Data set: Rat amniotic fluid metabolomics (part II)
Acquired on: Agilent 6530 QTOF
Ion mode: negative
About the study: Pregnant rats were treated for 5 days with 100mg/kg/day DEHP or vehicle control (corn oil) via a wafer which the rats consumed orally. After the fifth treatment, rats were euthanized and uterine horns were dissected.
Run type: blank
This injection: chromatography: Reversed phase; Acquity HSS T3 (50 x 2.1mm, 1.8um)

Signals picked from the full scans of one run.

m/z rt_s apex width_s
204.981 153 5.1e3 12
317.125 154 2.2e3 8
191.016 154 1.8e3 10
285.052 154 3.4e3 4
275.024 154 2.4e3 4
253.041 154 2.2e3 5
277.051 156 1.8e3 4
343.067 156 2.6e3 4
219.077 157 2.1e3 6
216.981 158 1.5e3 14
317.066 158 2.9e3 5
327.094 158 1.5e3 7
698.323 159 5.8e3 4
218.983 159 2.0e3 28
371.120 159 1.6e3 3
248.962 162 1.5e3 35
146.982 163 4.7e3 21
464.215 163 4.5e3 9
164.931 163 3.4e3 52
201.038 164 3.7e3 18
157.012 164 5.9e3 26
168.030 164 4.9e3 5
164.934 165 3.4e3 18
180.973 166 2.5e3 60
227.997 167 3.5e3 10
215.034 167 2.0e3 12
309.109 168 3.3e3 6
233.013 168 2.1e3 15
329.085 169 1.6e3 4
102.957 171 1.8e3 50
134.865 171 1.8e3 58
242.944 174 4.1e3 58
295.957 174 3.2e3 6
260.024 175 5.2e3 5
148.980 175 1.6e3 22
185.043 175 4.2e3 9
229.069 175 1.5e3 7
247.008 176 1.7e3 7
230.952 179 3.9e3 8
302.949 179 2.6e3 6
313.048 179 1.8e3 2
240.978 180 8.1e3 7
308.965 180 2.0e3 6
87.046 180 1.9e3 8
194.046 181 3.3e3 5
285.005 181 2.9e3 10
343.067 182 1.7e3 5
178.976 182 1.6e3 15
225.086 183 1.6e3 4
218.981 183 1.7e3 13
203.997 185 2.3e3 6
147.066 185 1.6e3 5
181.992 186 1.0e4 10
119.036 188 5.0e3 54
248.962 191 1.5e3 16
211.083 193 4.0e3 15
356.099 193 3.5e3 5
195.052 193 2.9e3 7
218.103 196 1.1e4 11
286.091 196 1.6e3 4
271.958 197 2.0e3 7
407.983 197 1.5e3 5
324.015 197 4.1e3 6
446.994 198 8.5e3 4
347.977 198 3.0e3 6
269.961 198 4.7e3 7
341.964 198 3.2e3 5
409.951 199 1.5e3 7
176.037 200 2.0e3 16
194.046 203 5.5e3 6
315.003 203 1.8e3 10
124.040 204 2.7e3 6
868.369 205 1.5e3 4
278.114 206 2.1e3 8
627.253 207 7.5e3 6
649.235 207 1.8e3 6
247.013 208 4.1e3 9
175.012 209 8.4e3 11
229.069 209 7.0e3 9
352.047 209 5.3e3 12
253.030 209 2.6e3 11
708.381 209 1.9e3 5
71.051 209 3.5e3 10
177.013 209 2.8e3 10
297.129 209 1.8e3 5
343.126 210 4.2e3 4
343.066 210 1.6e3 5
253.119 211 3.3e3 4
147.065 211 1.7e3 8
265.132 212 2.4e3 4
370.078 212 4.3e3 8
440.070 212 1.7e3 8
303.071 212 1.7e3 6
214.000 213 6.6e3 7
481.096 213 1.7e3 8
145.051 213 9.8e3 5
438.074 213 4.4e3 7
301.065 213 3.3e3 8
489.109 213 3.3e3 7
335.037 214 2.3e3 10
659.217 214 2.2e3 6
839.308 214 1.8e3 5
881.291 214 1.8e3 6
411.163 214 1.1e4 5
649.209 214 7.3e3 5
491.123 214 6.5e3 7
655.224 214 6.3e3 6
221.093 214 5.5e3 5
497.140 214 4.6e3 8
272.073 214 4.6e3 9
877.276 214 3.1e3 6
841.304 214 2.6e3 4
653.202 214 2.5e3 5
249.088 214 2.4e3 6
243.052 214 2.1e3 5
204.213 214 1.9e3 6
868.262 214 1.8e3 5
265.037 214 1.8e3 4
665.180 214 1.5e3 5
299.070 215 6.8e3 8
433.147 215 4.9e3 6
870.259 215 2.4e3 5
667.176 215 1.6e3 6
487.113 215 3.5e3 8
875.279 215 2.7e3 6
717.190 215 1.8e3 6
273.065 216 8.3e3 9
129.056 216 1.6e3 7
333.041 216 6.2e3 10
171.012 216 1.6e3 6
300.072 216 1.6e3 7
344.999 217 1.7e3 45
339.058 217 4.1e3 10
526.234 217 1.8e3 9
401.028 218 2.0e3 6
329.028 218 1.5e3 7
239.009 218 1.9e3 6
315.095 218 1.5e3 12
201.037 219 3.3e3 6
293.065 219 2.4e3 5
229.069 219 1.9e3 4
146.982 220 2.8e3 12
218.990 221 1.8e3 13
247.027 222 1.9e3 6
230.013 224 3.8e3 6
248.962 227 1.5e3 10
239.008 227 1.5e3 7
249.037 228 3.7e3 5
422.113 230 3.8e3 5
397.220 231 5.6e3 6
264.110 232 1.1e4 5
308.136 232 6.1e3 5
473.193 232 3.1e3 4
332.096 232 1.6e3 6
230.997 235 2.1e3 7
248.962 235 1.8e3 22
157.048 236 3.7e3 5
261.008 237 2.6e3 10
370.078 239 5.5e3 6
181.055 240 2.2e3 5
310.930 240 1.7e3 38
242.944 241 4.5e3 38
102.957 242 2.2e3 37
212.002 243 1.0e4 6
779.415 243 1.6e3 5
232.916 243 1.5e3 26
263.040 243 1.5e3 3
224.057 244 2.5e3 8
190.054 244 3.8e3 10
245.129 246 9.0e3 6
186.056 247 9.7e3 6
164.929 247 3.4e3 38
281.105 247 2.1e3 5
201.038 247 2.0e3 6
157.011 247 4.3e3 22
218.982 249 1.7e3 12
146.982 249 2.6e3 21
291.086 251 2.8e3 8
233.013 251 1.7e3 6
661.283 251 1.6e3 6
625.307 251 6.7e3 6
276.000 252 1.0e4 6
616.342 252 1.8e3 4
178.977 252 1.7e3 25
503.264 253 3.3e3 4
367.038 255 9.9e3 5
331.061 256 9.1e3 5
158.082 256 3.1e3 10
248.986 257 2.4e3 9
241.069 258 5.1e3 11
343.071 258 4.7e3 7
339.060 258 1.8e3 7
333.034 258 1.7e3 7
313.126 258 1.5e3 5
585.188 258 1.5e3 5
259.014 258 8.8e3 11
259.129 258 5.0e3 6
427.129 258 2.5e3 5
85.067 258 1.9e3 8
883.264 258 1.7e3 3
349.088 259 3.6e3 7
433.146 259 2.8e3 5
411.059 259 2.5e3 6
254.929 259 1.7e3 6
327.001 259 3.3e3 12
265.030 260 4.5e3 12
189.011 260 3.7e3 11
260.021 262 1.6e3 5
305.062 263 1.9e3 6
145.043 263 1.9e3 5
331.102 265 4.8e3 6
381.104 265 9.7e3 4
469.205 265 4.8e3 8
237.016 265 3.0e3 6
247.044 266 4.8e3 6
291.081 266 2.9e3 13
355.064 266 1.9e3 6
622.777 266 1.5e3 6
229.155 268 1.6e3 6
310.931 271 1.7e3 15
357.083 271 1.8e3 5
146.982 272 2.3e3 13
102.957 274 1.9e3 15
281.111 275 3.3e3 9
242.944 276 4.3e3 19
348.051 277 2.6e3 7
138.056 279 1.6e3 7
240.981 280 5.1e3 5
241.069 280 4.4e3 14
189.012 281 4.4e3 13
265.030 281 4.1e3 13
248.988 281 2.0e3 9
343.071 282 6.2e3 6
349.088 282 4.3e3 6
427.129 282 3.2e3 5
339.059 282 2.2e3 6
225.044 282 1.6e3 5
259.013 283 9.3e3 13
433.147 283 4.3e3 4
327.001 283 3.0e3 14
411.059 283 2.6e3 7
495.116 283 2.0e3 6
245.012 283 2.0e3 6
85.066 283 1.9e3 7
254.929 283 2.4e3 8
482.141 284 2.2e3 7
256.929 284 1.6e3 4
162.839 285 2.1e3 8
476.125 285 1.8e3 6
392.066 285 2.6e3 8
398.083 285 2.2e3 8
160.842 285 2.1e3 11
291.084 286 1.9e3 44
308.113 287 4.2e3 7
134.061 287 1.8e3 7
357.110 287 5.0e3 6
214.028 287 3.5e3 8
238.007 287 2.3e3 7
379.091 288 9.2e3 4
524.770 288 7.0e3 4
542.759 288 3.8e3 4
308.008 288 3.6e3 7
314.026 288 2.5e3 6
236.009 288 7.1e3 7
375.996 288 1.6e3 6
290.064 289 2.1e3 6
181.051 289 1.5e3 7
169.992 289 2.0e3 7
275.022 289 1.7e3 6
287.023 292 9.1e3 6
188.034 292 1.5e3 8
245.012 295 2.0e3 6
822.460 295 2.6e3 3
121.029 295 1.7e3 5
180.973 297 2.5e3 32
755.417 298 3.4e3 4
713.394 299 3.1e3 4
233.012 299 2.7e3 6
102.957 300 2.2e3 25
242.943 301 4.8e3 30
164.928 301 4.1e3 28
293.114 302 5.8e3 10
187.008 304 3.0e3 6
310.930 304 1.9e3 23
390.058 306 1.8e3 4
146.982 307 2.1e3 27
332.096 311 2.4e3 7
299.080 312 2.3e3 7
461.050 312 1.6e3 7
145.062 312 1.6e3 6
375.116 312 1.5e3 6
321.062 313 4.9e3 6
393.062 313 3.6e3 6
527.214 313 2.6e3 5
549.197 313 2.4e3 5
383.036 313 1.6e3 3
157.011 313 3.1e3 28
399.079 313 2.8e3 6
261.103 315 3.9e3 4
524.279 315 2.1e3 4
544.263 315 1.6e3 4
522.282 316 6.0e3 4
554.293 316 3.8e3 4
249.051 316 5.7e3 4
194.996 317 8.7e3 5
460.243 317 1.6e3 5
273.011 317 4.1e3 6
212.001 317 1.5e3 4
266.995 318 6.7e3 5
334.983 318 2.7e3 5
359.034 318 2.5e3 4
409.002 320 3.2e3 4
244.966 320 8.7e3 26
464.990 321 3.8e3 6
246.964 321 3.5e3 11
306.941 321 2.0e3 5
454.961 321 1.6e3 5
316.965 322 1.0e4 8
606.999 322 4.5e3 4
162.839 322 2.7e3 3
160.842 322 2.7e3 4
600.981 322 2.3e3 4
458.972 322 4.8e3 5
384.952 322 3.2e3 23
526.961 323 2.0e3 5
322.982 324 4.3e3 15
299.021 328 1.8e3 30
144.013 329 2.1e3 5
59.014 329 1.5e3 5
199.058 330 2.6e3 5
422.975 331 4.9e3 9
448.948 331 1.6e3 5
448.944 332 1.6e3 8
246.963 332 2.4e3 19
826.454 335 1.9e3 4
151.040 339 2.7e3 5
411.127 340 1.8e3 5
159.066 342 2.0e3 6
248.962 345 1.7e3 12
316.962 346 2.1e3 9
165.019 346 1.5e3 4
771.378 350 3.1e3 6
178.976 352 1.7e3 79
232.916 352 1.7e3 16
375.130 353 1.9e3 9
558.729 353 3.2e3 6
599.316 353 1.8e3 5
232.914 354 1.6e3 14
245.048 357 5.9e3 6
290.060 357 2.1e3 5
241.119 358 4.7e3 5
243.171 365 2.5e3 5
217.017 365 2.4e3 6
215.003 368 9.8e3 9
199.058 369 2.4e3 7
557.294 370 1.8e3 4
261.124 371 2.0e3 5
405.178 372 4.3e3 6
262.033 373 2.3e3 6
241.119 376 4.1e3 6
248.961 376 1.7e3 37
432.981 378 5.2e3 5
430.984 378 3.8e3 5
180.973 378 2.9e3 185
441.012 378 1.6e3 5
199.057 382 3.3e3 7
429.116 382 2.4e3 5
397.105 382 2.2e3 6
189.028 383 1.9e3 8
576.276 384 2.5e3 4
566.247 384 1.5e3 5
304.914 386 1.7e3 67
663.309 387 3.3e3 4
653.279 387 1.8e3 4
248.964 391 1.8e3 8
178.975 392 1.7e3 74
215.007 393 2.7e3 6
734.345 395 4.5e3 4
724.317 395 3.1e3 4
688.338 395 2.1e3 4
226.017 396 6.3e3 7
823.372 396 2.4e3 7
413.122 397 4.4e3 5
283.132 397 3.7e3 6
381.111 397 2.4e3 6
403.093 397 1.8e3 5
248.962 397 1.7e3 7
89.025 398 1.5e3 32
791.361 398 2.9e3 7
243.171 399 8.0e3 4
762.319 399 4.3e3 4
157.012 399 3.2e3 24
146.982 399 1.8e3 53
311.158 399 1.6e3 4
241.119 400 4.5e3 6
283.083 401 6.9e3 7
319.050 404 2.1e3 4
164.927 406 4.4e3 184
729.389 407 3.4e3 6
304.914 407 1.7e3 107
